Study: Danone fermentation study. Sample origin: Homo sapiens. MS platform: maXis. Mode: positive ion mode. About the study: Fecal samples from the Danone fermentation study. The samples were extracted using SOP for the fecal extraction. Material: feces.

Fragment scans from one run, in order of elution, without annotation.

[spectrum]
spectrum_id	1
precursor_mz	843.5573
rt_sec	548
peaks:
87.044 ... 2 / 200.121 ... 2 / 226.952 ... 5 /
502.945 ... 2 / 540.890 ... 2 / 764.526 ... 2 /
791.546 ... 2 / 798.053 ... 2 / 820.550 ... 7 /
821.055 ... 5 / 821.562 ... 5 / 822.222 ... 2 /
822.571 ... 2 / 839.565 ... 3 / 839.924 ... 2 /
840.910 ... 4 / 841.080 ... 7 / 841.174 ... 3 /
841.230 ... 6 / 841.583 ... 30 / 841.914 ... 34 /
843.557 ... 100

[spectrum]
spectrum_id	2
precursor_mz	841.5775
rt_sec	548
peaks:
81.032 ... 9 / 87.044 ... 22 / 225.116 ... 9 /
226.947 ... 21 / 294.936 ... 18 / 336.927 ... 12 /
362.929 ... 11 / 411.931 ... 8 / 458.285 ... 8 /
496.330 ... 11 / 502.946 ... 9 / 566.042 ... 9 /
792.040 ... 15 / 820.548 ... 57 / 821.060 ... 48 /
821.557 ... 30 / 822.180 ... 8 / 822.238 ... 10 /
822.558 ... 12 / 839.569 ... 10 / 839.914 ... 11 /
841.582 ... 100

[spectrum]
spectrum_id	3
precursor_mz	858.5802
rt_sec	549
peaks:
90.976 ... 11 / 117.089 ... 13 / 158.961 ... 16 /
175.134 ... 14 / 218.920 ... 11 / 226.948 ... 38 /
233.178 ... 12 / 235.157 ... 12 / 243.947 ... 12 /
252.874 ... 19 / 270.972 ... 9 / 320.868 ... 11 /
362.930 ... 13 / 679.472 ... 11 / 836.071 ... 15 /
836.552 ... 12 / 855.575 ... 19 / 855.660 ... 31 /
856.108 ... 17 / 856.566 ... 10 / 856.657 ... 13 /
858.581 ... 100

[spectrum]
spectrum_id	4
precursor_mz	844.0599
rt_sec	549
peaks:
87.045 ... 4 / 226.950 ... 2 / 341.194 ... 1 /
791.544 ... 1 / 792.032 ... 1 / 814.536 ... 1 /
820.553 ... 11 / 821.053 ... 5 / 821.552 ... 4 /
822.055 ... 2 / 822.572 ... 3 / 840.285 ... 1 /
840.603 ... 2 / 840.924 ... 2 / 841.083 ... 9 /
841.235 ... 6 / 841.578 ... 20 / 841.920 ... 16 /
842.080 ... 8 / 842.253 ... 11 / 842.477 ... 2 /
844.062 ... 100

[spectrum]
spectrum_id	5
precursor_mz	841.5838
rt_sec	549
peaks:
87.045 ... 23 / 117.094 ... 5 / 158.962 ... 9 /
200.123 ... 8 / 226.953 ... 20 / 515.330 ... 8 /
566.899 ... 9 / 702.865 ... 12 / 763.021 ... 6 /
764.186 ... 6 / 764.849 ... 6 / 791.537 ... 8 /
792.046 ... 7 / 820.555 ... 36 / 821.049 ... 31 /
821.552 ... 23 / 822.238 ... 9 / 823.228 ... 9 /
838.592 ... 11 / 839.099 ... 6 / 839.557 ... 11 /
841.578 ... 100

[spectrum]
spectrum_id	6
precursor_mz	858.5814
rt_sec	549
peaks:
117.088 ... 13 / 132.988 ... 13 / 226.950 ... 27 /
233.170 ... 16 / 244.168 ... 13 / 252.876 ... 18 /
264.182 ... 13 / 320.859 ... 13 / 352.802 ... 11 /
692.853 ... 13 / 818.641 ... 11 / 820.747 ... 11 /
822.574 ... 18 / 835.590 ... 12 / 836.054 ... 13 /
841.903 ... 13 / 842.179 ... 11 / 855.599 ... 12 /
856.104 ... 22 / 856.608 ... 15 / 856.646 ... 16 /
858.586 ... 100

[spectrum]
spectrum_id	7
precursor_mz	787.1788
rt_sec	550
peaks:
184.891 ... 11 / 226.950 ... 16 / 337.100 ... 9 /
352.805 ... 9 / 734.009 ... 6 / 739.501 ... 7 /
763.517 ... 15 / 763.852 ... 9 / 764.009 ... 9 /
764.191 ... 100 / 764.464 ... 6 / 764.532 ... 91 /
764.866 ... 70 / 764.949 ... 9 / 765.196 ... 19 /
765.526 ... 16 / 783.176 ... 7 / 783.501 ... 7 /
783.549 ... 18 / 783.875 ... 12 / 784.544 ... 8 /
785.515 ... 93

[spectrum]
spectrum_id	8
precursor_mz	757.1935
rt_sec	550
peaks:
87.043 ... 42 / 99.079 ... 41 / 117.090 ... 43 /
175.136 ... 42 / 184.889 ... 39 / 186.121 ... 73 /
226.954 ... 46 / 247.830 ... 56 / 267.180 ... 43 /
287.186 ... 43 / 305.864 ... 57 / 409.268 ... 67 /
447.297 ... 53 / 467.308 ... 100 / 496.329 ... 98 /
496.829 ... 65 / 505.336 ... 68 / 525.346 ... 89 /
564.390 ... 45 / 583.396 ... 44 / 621.425 ... 47 /
754.518 ... 65

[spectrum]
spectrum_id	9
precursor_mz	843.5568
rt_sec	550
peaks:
87.044 ... 3 / 203.126 ... 1 / 226.949 ... 2 /
229.144 ... 1 / 791.535 ... 1 / 792.031 ... 2 /
820.557 ... 4 / 821.054 ... 6 / 821.561 ... 2 /
822.065 ... 1 / 822.211 ... 1 / 822.575 ... 1 /
839.936 ... 1 / 840.250 ... 1 / 840.604 ... 1 /
840.910 ... 1 / 841.081 ... 11 / 841.237 ... 2 /
841.581 ... 18 / 841.667 ... 1 / 841.917 ... 10 /
843.557 ... 100

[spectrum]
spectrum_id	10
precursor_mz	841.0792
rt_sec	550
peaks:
87.045 ... 26 / 203.127 ... 15 / 226.951 ... 40 /
255.161 ... 12 / 357.185 ... 11 / 362.925 ... 12 /
531.307 ... 14 / 566.881 ... 11 / 777.540 ... 12 /
791.532 ... 11 / 792.032 ... 14 / 792.551 ... 13 /
797.528 ... 11 / 820.552 ... 100 / 821.059 ... 76 /
821.554 ... 42 / 822.053 ... 24 / 822.564 ... 17 /
837.025 ... 11 / 837.162 ... 14 / 837.583 ... 18 /
841.082 ... 76

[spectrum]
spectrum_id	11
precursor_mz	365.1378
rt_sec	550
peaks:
90.977 ... 6 / 158.960 ... 5 / 162.997 ... 1 /
184.175 ... 1 / 184.889 ... 2 / 185.107 ... 1 /
226.915 ... 2 / 226.949 ... 11 / 231.047 ... 1 /
231.095 ... 1 / 243.066 ... 1 / 243.098 ... 1 /
268.096 ... 1 / 320.864 ... 1 / 340.974 ... 1 /
346.977 ... 1 / 347.704 ... 2 / 363.160 ... 1 /
363.236 ... 3 / 365.135 ... 100

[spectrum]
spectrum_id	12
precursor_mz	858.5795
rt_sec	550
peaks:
87.046 ... 7 / 90.977 ... 6 / 117.094 ... 6 /
158.967 ... 11 / 189.017 ... 5 / 218.917 ... 6 /
226.949 ... 21 / 243.946 ... 6 / 294.938 ... 5 /
556.868 ... 9 / 719.686 ... 5 / 724.941 ... 6 /
835.588 ... 10 / 836.072 ... 6 / 841.599 ... 9 /
853.934 ... 5 / 855.598 ... 7 / 855.653 ... 18 /
856.132 ... 8 / 856.592 ... 11 / 856.663 ... 10 /
858.585 ... 100

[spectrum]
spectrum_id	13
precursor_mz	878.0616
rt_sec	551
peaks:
843.559 ... 21 / 844.056 ... 16 / 844.558 ... 11 /
845.065 ... 4 / 873.602 ... 25 / 874.020 ... 4 /
874.103 ... 100 / 874.513 ... 3 / 874.606 ... 63 /
875.106 ... 28 / 875.602 ... 9 / 876.124 ... 5

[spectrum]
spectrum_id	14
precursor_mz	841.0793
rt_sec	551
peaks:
87.044 ... 40 / 158.965 ... 16 / 226.953 ... 21 /
261.174 ... 10 / 284.815 ... 8 / 362.928 ... 22 /
430.914 ... 13 / 566.879 ... 8 / 702.864 ... 7 /
764.527 ... 9 / 764.861 ... 10 / 768.533 ... 8 /
792.029 ... 8 / 792.550 ... 10 / 820.561 ... 63 /
821.059 ... 72 / 821.559 ... 56 / 822.057 ... 11 /
822.565 ... 15 / 837.056 ... 11 / 839.564 ... 9 /
841.079 ... 100

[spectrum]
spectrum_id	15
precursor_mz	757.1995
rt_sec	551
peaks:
117.089 ... 54 / 175.132 ... 50 / 186.124 ... 57 /
216.923 ... 63 / 233.175 ... 48 / 273.185 ... 62 /
302.209 ... 51 / 305.865 ... 58 / 313.203 ... 43 /
380.250 ... 59 / 389.247 ... 54 / 409.271 ... 64 /
438.286 ... 49 / 447.292 ... 55 / 467.306 ... 47 /
505.338 ... 46 / 525.364 ... 85 / 554.377 ... 100 /
563.379 ... 55 / 583.405 ... 88 / 679.449 ... 53 /
737.500 ... 47

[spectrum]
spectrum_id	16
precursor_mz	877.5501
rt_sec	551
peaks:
226.951 ... 3 / 820.548 ... 4 / 843.560 ... 25 /
844.060 ... 14 / 844.564 ... 16 / 845.064 ... 4 /
873.530 ... 7 / 873.605 ... 93 / 874.110 ... 100 /
874.607 ... 64 / 875.109 ... 23 / 875.608 ... 13

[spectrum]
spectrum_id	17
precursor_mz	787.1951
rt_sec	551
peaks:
158.969 ... 8 / 226.952 ... 17 / 313.205 ... 7 /
337.099 ... 10 / 338.118 ... 6 / 436.938 ... 5 /
683.766 ... 6 / 762.516 ... 5 / 763.516 ... 7 /
763.848 ... 14 / 764.196 ... 100 / 764.528 ... 97 /
764.865 ... 78 / 765.093 ... 7 / 765.201 ... 30 /
765.528 ... 12 / 783.211 ... 9 / 783.545 ... 18 /
783.637 ... 6 / 783.861 ... 10 / 784.213 ... 7 /
785.515 ... 68

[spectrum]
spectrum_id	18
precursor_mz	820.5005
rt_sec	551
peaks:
87.044 ... 22 / 158.966 ... 23 / 184.890 ... 13 /
226.950 ... 48 / 227.959 ... 13 / 284.819 ... 13 /
323.147 ... 13 / 346.790 ... 12 / 362.927 ... 13 /
389.260 ... 12 / 764.193 ... 76 / 764.530 ... 100 /
764.615 ... 20 / 764.870 ... 83 / 765.195 ... 42 /
765.855 ... 19 / 766.186 ... 11 / 785.520 ... 20 /
786.004 ... 14 / 816.565 ... 17 / 817.050 ... 23 /
817.599 ... 15

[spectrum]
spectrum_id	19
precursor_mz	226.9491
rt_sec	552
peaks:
90.977 ... 100 / 144.106 ... 5 / 158.963 ... 37

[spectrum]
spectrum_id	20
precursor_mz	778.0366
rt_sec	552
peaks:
99.082 ... 7 / 117.091 ... 8 / 226.954 ... 14 /
338.104 ... 7 / 352.893 ... 6 / 420.835 ... 5 /
472.908 ... 5 / 478.861 ... 7 / 505.772 ... 5 /
553.367 ... 6 / 572.027 ... 6 / 640.696 ... 5 /
690.966 ... 6 / 756.504 ... 6 / 773.854 ... 6 /
774.175 ... 5 / 775.084 ... 6 / 775.575 ... 9 /
776.053 ... 12 / 776.190 ... 6 / 776.492 ... 12 /
778.036 ... 100

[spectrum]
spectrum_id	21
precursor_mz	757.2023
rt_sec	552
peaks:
87.044 ... 57 / 117.093 ... 88 / 157.103 ... 79 /
216.923 ... 64 / 244.160 ... 81 / 247.829 ... 81 /
267.180 ... 58 / 325.221 ... 52 / 331.222 ... 64 /
380.247 ... 52 / 389.256 ... 100 / 438.292 ... 69 /
447.299 ... 59 / 467.311 ... 83 / 496.337 ... 56 /
525.353 ... 54 / 583.386 ... 80 / 612.414 ... 57 /
679.466 ... 58 / 737.510 ... 59 / 754.014 ... 54 /
754.519 ... 87

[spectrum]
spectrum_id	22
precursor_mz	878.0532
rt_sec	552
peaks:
184.888 ... 4 / 216.925 ... 4 / 226.952 ... 9 /
352.906 ... 3 / 820.565 ... 4 / 821.041 ... 7 /
821.561 ... 3 / 822.564 ... 4 / 843.557 ... 27 /
844.058 ... 31 / 844.558 ... 9 / 845.081 ... 5 /
873.608 ... 32 / 874.107 ... 100 / 874.606 ... 65 /
875.110 ... 18 / 875.617 ... 19 / 876.128 ... 3

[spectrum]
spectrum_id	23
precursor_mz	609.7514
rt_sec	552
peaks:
90.976 ... 7 / 117.091 ... 7 / 133.075 ... 8 /
148.983 ... 7 / 200.955 ... 23 / 216.923 ... 7 /
229.142 ... 9 / 267.184 ... 10 / 278.880 ... 10 /
336.895 ... 8 / 336.927 ... 15 / 337.108 ... 6 /
360.335 ... 8 / 421.803 ... 8 / 440.928 ... 7 /
474.824 ... 7 / 524.333 ... 7 / 595.374 ... 6 /
602.669 ... 8 / 606.414 ... 15 / 607.404 ... 13 /
609.748 ... 100

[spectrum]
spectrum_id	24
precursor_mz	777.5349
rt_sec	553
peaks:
158.964 ... 7 / 175.033 ... 5 / 226.955 ... 21 /
361.192 ... 5 / 362.935 ... 7 / 404.908 ... 6 /
437.192 ... 6 / 463.867 ... 5 / 488.781 ... 5 /
573.441 ... 5 / 692.749 ... 5 / 698.446 ... 8 /
705.236 ... 6 / 756.994 ... 5 / 773.530 ... 6 /
773.852 ... 25 / 774.035 ... 6 / 774.198 ... 12 /
774.513 ... 8 / 775.552 ... 15 / 775.983 ... 10 /
777.536 ... 100

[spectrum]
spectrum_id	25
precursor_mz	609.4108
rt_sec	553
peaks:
125.134 ... 7 / 139.073 ... 7 / 140.083 ... 9 /
184.882 ... 9 / 186.124 ... 8 / 190.897 ... 7 /
200.118 ... 8 / 200.865 ... 8 / 200.956 ... 7 /
252.872 ... 8 / 305.872 ... 9 / 310.838 ... 7 /
336.933 ... 10 / 404.911 ... 13 / 470.962 ... 7 /
531.265 ... 7 / 582.235 ... 9 / 590.062 ... 23 /
601.430 ... 8 / 606.437 ... 14 / 607.358 ... 9 /
609.412 ... 100

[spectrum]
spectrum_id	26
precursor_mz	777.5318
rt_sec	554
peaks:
148.933 ... 3 / 158.964 ... 4 / 200.948 ... 4 /
204.995 ... 3 / 226.954 ... 12 / 233.172 ... 3 /
320.862 ... 3 / 378.829 ... 3 / 727.136 ... 3 /
745.228 ... 3 / 749.658 ... 3 / 756.507 ... 5 /
757.019 ... 3 / 761.952 ... 3 / 764.279 ... 3 /
773.714 ... 3 / 773.861 ... 10 / 774.164 ... 3 /
775.049 ... 6 / 775.476 ... 5 / 775.565 ... 7 /
777.531 ... 100

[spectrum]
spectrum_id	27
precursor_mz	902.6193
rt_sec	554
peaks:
158.959 ... 9 / 184.887 ... 4 / 207.076 ... 4 /
226.925 ... 4 / 226.951 ... 23 / 326.874 ... 4 /
362.919 ... 5 / 430.908 ... 6 / 442.799 ... 3 /
566.877 ... 6 / 587.566 ... 8 / 588.553 ... 7 /
815.037 ... 4 / 842.939 ... 4 / 874.105 ... 4 /
874.600 ... 4 / 879.077 ... 4 / 899.264 ... 4 /
899.686 ... 5 / 899.958 ... 4 / 900.642 ... 6 /
902.622 ... 100

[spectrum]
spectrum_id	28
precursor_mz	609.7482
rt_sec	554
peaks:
87.042 ... 9 / 90.975 ... 7 / 181.079 ... 4 /
186.121 ... 5 / 200.949 ... 5 / 226.951 ... 4 /
253.866 ... 3 / 270.973 ... 3 / 303.895 ... 4 /
337.092 ... 6 / 343.207 ... 3 / 441.333 ... 4 /
446.707 ... 4 / 525.352 ... 5 / 545.823 ... 4 /
559.876 ... 4 / 589.676 ... 4 / 590.073 ... 6 /
603.363 ... 4 / 607.407 ... 4 / 608.082 ... 4 /
609.745 ... 100

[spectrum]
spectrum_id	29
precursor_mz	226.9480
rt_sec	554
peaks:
90.977 ... 100 / 158.963 ... 35

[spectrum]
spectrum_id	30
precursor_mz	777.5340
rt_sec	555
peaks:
90.976 ... 3 / 117.091 ... 3 / 158.967 ... 2 /
182.900 ... 3 / 184.888 ... 4 / 200.959 ... 3 /
216.925 ... 2 / 226.949 ... 4 / 252.876 ... 3 /
284.776 ... 2 / 414.956 ... 2 / 471.101 ... 2 /
550.323 ... 3 / 698.477 ... 4 / 756.508 ... 4 /
773.534 ... 3 / 773.924 ... 3 / 774.191 ... 2 /
774.540 ... 5 / 775.055 ... 6 / 775.553 ... 8 /
777.534 ... 100

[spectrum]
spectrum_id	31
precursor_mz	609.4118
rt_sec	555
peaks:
87.043 ... 4 / 90.976 ... 6 / 117.090 ... 7 /
145.951 ... 2 / 158.967 ... 3 / 175.131 ... 2 /
213.114 ... 2 / 226.951 ... 5 / 258.169 ... 2 /
267.172 ... 2 / 269.317 ... 2 / 337.102 ... 2 /
354.889 ... 2 / 437.784 ... 2 / 455.380 ... 2 /
472.911 ... 4 / 505.343 ... 2 / 553.890 ... 3 /
582.640 ... 3 / 606.416 ... 4 / 607.437 ... 2 /
609.410 ... 100

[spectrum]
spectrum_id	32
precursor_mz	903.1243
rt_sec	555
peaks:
158.961 ... 5 / 216.919 ... 4 / 226.950 ... 23 /
339.119 ... 3 / 371.248 ... 3 / 430.908 ... 4 /
587.533 ... 4 / 764.852 ... 3 / 872.605 ... 4 /
873.097 ... 4 / 879.081 ... 4 / 899.131 ... 4 /
899.170 ... 4 / 899.615 ... 10 / 899.671 ... 4 /
899.939 ... 4 / 900.149 ... 8 / 900.268 ... 4 /
901.114 ... 4 / 901.541 ... 4 / 901.602 ... 19 /
903.124 ... 100

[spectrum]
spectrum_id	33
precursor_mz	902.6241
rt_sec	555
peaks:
87.042 ... 2 / 158.964 ... 6 / 175.134 ... 2 /
226.952 ... 6 / 273.187 ... 2 / 362.925 ... 3 /
429.283 ... 2 / 430.917 ... 5 / 498.894 ... 3 /
566.881 ... 3 / 587.551 ... 3 / 634.865 ... 2 /
815.551 ... 2 / 872.586 ... 2 / 873.081 ... 7 /
873.595 ... 3 / 899.277 ... 4 / 899.618 ... 4 /
899.946 ... 3 / 900.156 ... 7 / 900.650 ... 6 /
902.625 ... 100

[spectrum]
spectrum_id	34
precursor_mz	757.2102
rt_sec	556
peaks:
87.045 ... 48 / 117.089 ... 67 / 157.121 ... 44 /
215.145 ... 40 / 226.950 ... 61 / 247.830 ... 80 /
305.878 ... 62 / 389.254 ... 50 / 409.268 ... 96 /
438.290 ... 65 / 447.289 ... 52 / 467.313 ... 69 /
467.806 ... 37 / 496.334 ... 100 / 496.828 ... 54 /
503.320 ... 46 / 505.335 ... 82 / 525.354 ... 47 /
554.881 ... 57 / 563.377 ... 69 / 583.392 ... 58 /
612.920 ... 50

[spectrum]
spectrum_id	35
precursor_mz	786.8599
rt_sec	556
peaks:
226.950 ... 14 / 556.765 ... 5 / 698.976 ... 6 /
756.506 ... 5 / 762.509 ... 5 / 763.483 ... 7 /
763.867 ... 6 / 764.193 ... 88 / 764.349 ... 6 /
764.530 ... 100 / 764.597 ... 8 / 764.859 ... 74 /
765.198 ... 41 / 765.426 ... 5 / 765.521 ... 13 /
765.859 ... 6 / 782.859 ... 7 / 783.213 ... 21 /
783.546 ... 12 / 783.796 ... 6 / 783.888 ... 11 /
784.184 ... 8

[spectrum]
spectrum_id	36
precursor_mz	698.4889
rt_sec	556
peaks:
88.053 ... 8 / 106.967 ... 7 / 116.078 ... 7 /
158.962 ... 37 / 163.003 ... 8 / 173.155 ... 10 /
179.075 ... 9 / 184.887 ... 13 / 218.917 ... 11 /
226.951 ... 68 / 303.859 ... 6 / 353.799 ... 7 /
362.934 ... 27 / 446.847 ... 7 / 462.865 ... 7 /
565.353 ... 7 / 605.735 ... 10 / 673.469 ... 14 /
695.236 ... 9 / 695.832 ... 11 / 695.974 ... 8 /
698.484 ... 100

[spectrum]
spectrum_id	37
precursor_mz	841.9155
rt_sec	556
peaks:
87.043 ... 6 / 101.094 ... 6 / 117.090 ... 5 /
158.963 ... 7 / 200.952 ... 5 / 226.953 ... 26 /
362.930 ... 7 / 430.919 ... 8 / 762.513 ... 7 /
764.180 ... 8 / 764.545 ... 5 / 764.868 ... 6 /
765.540 ... 8 / 791.540 ... 6 / 820.557 ... 17 /
821.006 ... 5 / 821.056 ... 15 / 821.550 ... 6 /
822.047 ... 5 / 822.569 ... 6 / 840.288 ... 5 /
841.917 ... 100

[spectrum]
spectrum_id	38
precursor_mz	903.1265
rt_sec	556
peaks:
175.127 ... 1 / 216.924 ... 2 / 226.951 ... 11 /
294.942 ... 2 / 362.923 ... 3 / 430.924 ... 2 /
566.892 ... 3 / 666.827 ... 1 / 764.184 ... 2 /
816.036 ... 1 / 872.583 ... 4 / 873.073 ... 1 /
873.596 ... 2 / 898.924 ... 2 / 899.613 ... 3 /
899.947 ... 2 / 900.147 ... 5 / 900.273 ... 1 /
900.654 ... 3 / 900.804 ... 1 / 901.612 ... 13 /
903.127 ... 100

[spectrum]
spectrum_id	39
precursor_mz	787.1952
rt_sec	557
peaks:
117.090 ... 5 / 184.886 ... 7 / 226.953 ... 11 /
252.877 ... 7 / 695.124 ... 4 / 762.518 ... 5 /
763.508 ... 6 / 763.852 ... 9 / 764.198 ... 86 /
764.528 ... 100 / 764.862 ... 99 / 764.944 ... 5 /
765.202 ... 28 / 765.534 ... 16 / 765.864 ... 7 /
783.208 ... 17 / 783.543 ... 21 / 783.872 ... 8 /
784.198 ... 18 / 784.530 ... 11 / 784.862 ... 7 /
785.517 ... 58

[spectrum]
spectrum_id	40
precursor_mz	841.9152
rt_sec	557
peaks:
87.043 ... 9 / 158.957 ... 4 / 184.885 ... 4 /
203.132 ... 5 / 226.951 ... 18 / 362.954 ... 4 /
430.918 ... 9 / 563.365 ... 5 / 566.882 ... 7 /
613.231 ... 5 / 756.489 ... 4 / 763.010 ... 12 /
764.509 ... 7 / 764.873 ... 10 / 792.030 ... 6 /
820.553 ... 8 / 821.058 ... 10 / 821.551 ... 8 /
822.053 ... 4 / 822.242 ... 4 / 839.919 ... 7 /
841.918 ... 100

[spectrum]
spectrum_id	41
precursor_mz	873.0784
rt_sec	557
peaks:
184.888 ... 2 / 197.103 ... 3 / 203.134 ... 3 /
226.952 ... 14 / 298.970 ... 2 / 362.923 ... 3 /
430.912 ... 5 / 498.906 ... 3 / 566.890 ... 8 /
634.869 ... 2 / 711.669 ... 2 / 821.069 ... 3 /
821.554 ... 2 / 827.581 ... 3 / 849.579 ... 10 /
850.071 ... 8 / 850.581 ... 3 / 870.096 ... 8 /
870.598 ... 11 / 871.020 ... 2 / 871.109 ... 10 /
873.081 ... 100

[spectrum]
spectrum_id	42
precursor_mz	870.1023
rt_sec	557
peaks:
87.044 ... 60 / 158.965 ... 25 / 224.207 ... 16 /
226.950 ... 100 / 362.922 ... 42 / 430.920 ... 28 /
446.694 ... 16 / 559.531 ... 16 / 566.883 ... 23 /
785.531 ... 26 / 787.043 ... 17 / 820.554 ... 20 /
827.088 ... 16 / 849.111 ... 19 / 849.565 ... 63 /
849.637 ... 23 / 850.077 ... 71 / 850.575 ... 58 /
851.106 ... 21 / 867.608 ... 26 / 868.572 ... 19 /
870.094 ... 59

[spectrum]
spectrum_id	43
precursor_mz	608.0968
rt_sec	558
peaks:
81.028 ... 50 / 117.092 ... 43 / 158.105 ... 32 /
198.127 ... 37 / 200.951 ... 59 / 301.205 ... 31 /
305.869 ... 52 / 336.926 ... 78 / 337.097 ... 45 /
352.222 ... 30 / 387.243 ... 32 / 448.294 ... 37 /
574.401 ... 44 / 575.458 ... 38 / 577.323 ... 34 /
604.340 ... 46 / 605.238 ... 47 / 605.405 ... 100

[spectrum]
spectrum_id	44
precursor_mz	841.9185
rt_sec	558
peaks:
128.950 ... 4 / 226.950 ... 12 / 362.930 ... 9 /
422.291 ... 4 / 430.906 ... 6 / 566.892 ... 5 /
641.929 ... 4 / 764.541 ... 5 / 791.555 ... 4 /
792.038 ... 5 / 820.557 ... 8 / 821.065 ... 13 /
822.227 ... 5 / 836.873 ... 4 / 836.955 ... 5 /
837.560 ... 8 / 838.633 ... 5 / 839.550 ... 7 /
839.919 ... 8 / 840.242 ... 6 / 840.282 ... 4 /
841.915 ... 100

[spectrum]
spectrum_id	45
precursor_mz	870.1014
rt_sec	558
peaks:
81.032 ... 11 / 87.043 ... 23 / 158.965 ... 14 /
184.891 ... 15 / 200.953 ... 11 / 226.952 ... 71 /
362.925 ... 18 / 417.246 ... 11 / 429.278 ... 13 /
487.319 ... 14 / 566.883 ... 25 / 820.558 ... 13 /
821.074 ... 14 / 849.574 ... 76 / 850.071 ... 100 /
850.586 ... 41 / 851.084 ... 25 / 851.576 ... 17 /
867.568 ... 21 / 868.135 ... 13 / 868.184 ... 12 /
870.100 ... 77

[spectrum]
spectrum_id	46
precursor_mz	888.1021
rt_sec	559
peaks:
102.099 ... 9 / 117.089 ... 21 / 157.130 ... 12 /
158.963 ... 24 / 182.895 ... 12 / 184.890 ... 11 /
216.919 ... 12 / 226.951 ... 40 / 233.176 ... 17 /
362.920 ... 9 / 466.299 ... 9 / 482.800 ... 9 /
624.836 ... 9 / 651.861 ... 9 / 699.828 ... 9 /
735.483 ... 10 / 764.529 ... 12 / 864.596 ... 9 /
884.605 ... 9 / 885.135 ... 13 / 886.587 ... 63 /
888.107 ... 100

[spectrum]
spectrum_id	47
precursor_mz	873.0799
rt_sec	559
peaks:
87.044 ... 1 / 200.118 ... 1 / 216.913 ... 1 /
226.954 ... 4 / 362.928 ... 2 / 430.914 ... 2 /
559.522 ... 1 / 566.895 ... 1 / 649.414 ... 1 /
820.559 ... 1 / 821.057 ... 1 / 844.057 ... 1 /
849.579 ... 4 / 850.080 ... 8 / 850.579 ... 4 /
851.079 ... 2 / 851.584 ... 1 / 869.970 ... 1 /
870.107 ... 8 / 870.605 ... 6 / 871.107 ... 5 /
873.080 ... 100

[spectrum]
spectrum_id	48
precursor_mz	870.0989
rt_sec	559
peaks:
87.042 ... 36 / 90.977 ... 14 / 158.967 ... 21 /
226.951 ... 78 / 313.200 ... 12 / 362.926 ... 18 /
430.903 ... 13 / 498.895 ... 11 / 566.877 ... 14 /
791.542 ... 13 / 820.557 ... 14 / 821.564 ... 12 /
849.572 ... 95 / 850.082 ... 100 / 850.578 ... 47 /
851.079 ... 21 / 866.074 ... 11 / 866.513 ... 13 /
867.571 ... 19 / 867.621 ... 12 / 868.571 ... 14 /
870.100 ... 86

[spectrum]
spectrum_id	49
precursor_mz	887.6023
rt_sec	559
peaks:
106.965 ... 7 / 226.949 ... 24 / 294.963 ... 7 /
353.819 ... 8 / 389.770 ... 9 / 418.292 ... 7 /
420.792 ... 11 / 420.881 ... 7 / 447.314 ... 9 /
583.883 ... 8 / 621.414 ... 13 / 764.524 ... 9 /
815.583 ... 9 / 841.561 ... 7 / 841.944 ... 8 /
861.908 ... 7 / 864.593 ... 28 / 865.600 ... 9 /
866.107 ... 9 / 884.601 ... 9 / 885.648 ... 11 /
887.601 ... 100

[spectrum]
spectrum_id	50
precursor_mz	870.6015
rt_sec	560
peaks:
87.046 ... 40 / 158.965 ... 14 / 226.954 ... 29 /
362.927 ... 11 / 430.917 ... 12 / 566.895 ... 20 /
820.549 ... 26 / 821.057 ... 16 / 821.568 ... 10 /
826.561 ... 10 / 826.591 ... 11 / 835.566 ... 13 /
849.570 ... 55 / 850.081 ... 78 / 850.578 ... 32 /
851.083 ... 24 / 851.582 ... 18 / 867.557 ... 13 /
867.627 ... 15 / 868.095 ... 10 / 868.625 ... 12 /
870.599 ... 100

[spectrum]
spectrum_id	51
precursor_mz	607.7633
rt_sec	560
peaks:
117.090 ... 50 / 158.962 ... 50 / 184.889 ... 41 /
186.125 ... 56 / 215.143 ... 62 / 226.953 ... 100 /
283.846 ... 40 / 337.103 ... 44 / 338.100 ... 40 /
447.282 ... 47 / 467.810 ... 46 / 496.847 ... 50 /
505.330 ... 59 / 545.422 ... 59 / 604.426 ... 74 /
605.402 ... 58

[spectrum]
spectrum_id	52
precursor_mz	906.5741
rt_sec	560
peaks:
226.952 ... 6 / 872.580 ... 12 / 873.075 ... 11 /
873.591 ... 4 / 902.097 ... 3 / 902.627 ... 82 /
903.127 ... 100 / 903.630 ... 69 / 904.135 ... 16 /
904.625 ... 10

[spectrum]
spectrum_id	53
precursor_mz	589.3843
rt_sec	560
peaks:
81.033 ... 5 / 90.979 ... 8 / 184.889 ... 23 /
216.934 ... 7 / 226.949 ... 17 / 229.143 ... 5 /
260.937 ... 5 / 261.824 ... 6 / 284.819 ... 6 /
298.967 ... 6 / 320.859 ... 5 / 352.904 ... 15 /
354.900 ... 6 / 420.886 ... 11 / 431.244 ... 6 /
565.903 ... 5 / 574.717 ... 8 / 584.079 ... 5 /
587.383 ... 5 / 587.452 ... 8 / 587.547 ... 100 /
589.386 ... 72

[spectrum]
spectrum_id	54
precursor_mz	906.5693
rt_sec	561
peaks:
226.950 ... 10 / 430.911 ... 3 / 872.574 ... 12 /
873.083 ... 12 / 873.586 ... 11 / 874.105 ... 3 /
902.117 ... 4 / 902.455 ... 3 / 902.624 ... 100 /
903.128 ... 97 / 903.630 ... 59 / 904.128 ... 28 /
904.626 ... 11

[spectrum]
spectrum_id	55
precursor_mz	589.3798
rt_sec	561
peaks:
157.123 ... 4 / 158.965 ... 8 / 184.887 ... 10 /
203.902 ... 5 / 218.934 ... 5 / 226.958 ... 15 /
254.944 ... 4 / 284.813 ... 9 / 284.901 ... 5 /
320.862 ... 7 / 333.191 ... 5 / 352.809 ... 12 /
352.899 ... 6 / 388.860 ... 5 / 422.973 ... 4 /
456.840 ... 10 / 553.862 ... 5 / 568.861 ... 5 /
587.451 ... 5 / 587.476 ... 8 / 587.547 ... 100 /
589.385 ... 40

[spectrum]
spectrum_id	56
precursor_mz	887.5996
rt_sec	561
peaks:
117.093 ... 15 / 158.962 ... 9 / 184.887 ... 10 /
226.950 ... 56 / 267.173 ... 8 / 273.186 ... 7 /
301.186 ... 8 / 331.208 ... 7 / 379.897 ... 7 /
447.900 ... 7 / 563.376 ... 7 / 579.000 ... 6 /
636.770 ... 9 / 710.095 ... 7 / 764.875 ... 8 /
807.539 ... 8 / 858.579 ... 7 / 870.612 ... 7 /
884.395 ... 7 / 884.609 ... 7 / 884.925 ... 7 /
887.598 ... 100

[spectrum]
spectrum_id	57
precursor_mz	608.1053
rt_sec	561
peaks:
90.976 ... 40 / 115.074 ... 32 / 158.964 ... 37 /
175.134 ... 37 / 215.144 ... 100 / 226.952 ... 50 /
248.160 ... 34 / 267.172 ... 46 / 338.113 ... 43 /
469.180 ... 39 / 522.018 ... 41 / 589.373 ... 34 /
590.222 ... 43 / 602.749 ... 33 / 604.352 ... 43 /
604.413 ... 57 / 605.433 ... 57

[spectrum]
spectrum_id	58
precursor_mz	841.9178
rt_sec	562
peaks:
158.962 ... 5 / 200.953 ... 5 / 213.112 ... 3 /
226.952 ... 32 / 302.142 ... 3 / 352.798 ... 3 /
430.918 ... 5 / 496.335 ... 3 / 505.324 ... 3 /
613.427 ... 4 / 621.416 ... 4 / 720.495 ... 4 /
764.186 ... 4 / 764.526 ... 4 / 764.855 ... 5 /
765.536 ... 3 / 783.884 ... 5 / 820.539 ... 5 /
821.504 ... 5 / 839.936 ... 7 / 840.277 ... 5 /
841.919 ... 100

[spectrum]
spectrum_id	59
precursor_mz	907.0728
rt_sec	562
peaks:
226.951 ... 6 / 362.926 ... 4 / 872.586 ... 12 /
873.083 ... 8 / 873.577 ... 6 / 874.084 ... 4 /
902.626 ... 44 / 903.128 ... 100 / 903.628 ... 55 /
904.135 ... 22 / 904.633 ... 8 / 905.144 ... 4

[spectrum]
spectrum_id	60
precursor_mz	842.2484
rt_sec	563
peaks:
87.049 ... 4 / 117.098 ... 4 / 158.961 ... 5 /
226.950 ... 19 / 525.358 ... 4 / 566.890 ... 5 /
613.925 ... 4 / 634.870 ... 4 / 764.524 ... 4 /
770.846 ... 4 / 783.189 ... 5 / 783.537 ... 8 /
795.537 ... 3 / 806.567 ... 5 / 820.531 ... 4 /
821.079 ... 5 / 821.552 ... 5 / 822.263 ... 4 /
839.942 ... 8 / 840.270 ... 10 / 840.565 ... 4 /
842.256 ... 100

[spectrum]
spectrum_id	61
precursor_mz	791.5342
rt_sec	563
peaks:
158.963 ... 8 / 206.144 ... 9 / 216.922 ... 10 /
226.954 ... 32 / 252.870 ... 10 / 352.803 ... 9 /
376.963 ... 8 / 430.914 ... 9 / 556.865 ... 10 /
747.491 ... 8 / 764.525 ... 37 / 764.865 ... 55 /
765.190 ... 56 / 765.515 ... 13 / 765.547 ... 18 /
769.016 ... 9 / 773.862 ... 9 / 787.544 ... 12 /
788.037 ... 17 / 789.810 ... 8 / 789.934 ... 10 /
791.534 ... 100

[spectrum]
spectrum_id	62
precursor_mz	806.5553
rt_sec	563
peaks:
118.098 ... 9 / 158.962 ... 28 / 226.952 ... 73 /
294.216 ... 9 / 362.929 ... 31 / 430.910 ... 24 /
432.940 ... 11 / 463.958 ... 12 / 498.905 ... 25 /
566.907 ... 12 / 698.379 ... 9 / 764.202 ... 38 /
764.536 ... 13 / 782.838 ... 16 / 783.191 ... 12 /
784.194 ... 12 / 784.546 ... 15 / 803.217 ... 13 /
803.601 ... 9 / 804.108 ... 11 / 804.574 ... 14 /
806.555 ... 100

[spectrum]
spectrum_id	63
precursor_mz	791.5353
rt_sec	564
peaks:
90.976 ... 7 / 216.922 ... 11 / 226.956 ... 10 /
254.988 ... 5 / 488.861 ... 6 / 739.997 ... 6 /
747.496 ... 9 / 756.999 ... 10 / 764.527 ... 15 /
764.859 ... 49 / 765.195 ... 35 / 765.520 ... 12 /
765.864 ... 13 / 768.540 ... 14 / 769.036 ... 7 /
769.539 ... 7 / 773.871 ... 7 / 774.211 ... 6 /
788.539 ... 8 / 789.041 ... 7 / 789.559 ... 14 /
791.536 ... 100
